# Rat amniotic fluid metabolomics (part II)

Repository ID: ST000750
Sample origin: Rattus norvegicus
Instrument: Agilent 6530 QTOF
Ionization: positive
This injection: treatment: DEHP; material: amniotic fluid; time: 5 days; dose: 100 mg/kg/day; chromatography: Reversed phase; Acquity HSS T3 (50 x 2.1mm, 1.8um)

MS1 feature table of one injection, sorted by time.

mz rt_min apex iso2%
647.262 20.76 3.8e3 -
358.202 20.76 2.3e3 -
142.028 20.77 2.6e3 -
339.249 20.77 2.3e3 -
142.032 20.80 2.6e3 -
269.212 20.80 2.2e3 -
152.947 20.83 2.2e3 -
188.919 20.83 2.0e3 -
149.023 20.83 8.3e3 -
179.571 20.83 5.0e3 -
363.114 20.83 4.2e3 -
330.337 20.83 4.1e3 13
324.223 20.83 2.4e3 -
317.116 20.83 1.9e3 -
579.293 20.84 6.1e3 13
200.083 20.84 4.2e3 -
57.071 20.84 2.6e3 -
337.232 20.92 3.7e3 -
683.318 20.94 4.9e3 -
152.945 20.95 1.8e3 -
235.167 20.96 2.1e3 -
302.305 20.97 4.5e3 -
139.974 20.97 1.9e3 -
324.262 20.97 1.8e3 -
188.920 20.97 1.8e3 -
311.221 20.98 2.5e3 -
326.378 21.02 3.4e3 -
286.309 21.02 2.3e3 -
129.026 21.03 3.3e3 -
132.100 21.03 2.1e3 -
343.332 21.06 1.9e3 -
346.333 21.07 2.1e3 -
355.244 21.07 2.0e3 -
266.145 21.08 3.2e3 -
389.195 21.10 5.4e3 -
143.032 21.10 2.2e3 -
448.342 21.10 2.0e3 -
185.993 21.10 2.0e3 -
505.275 21.11 3.5e3 -
281.215 21.11 2.5e3 -
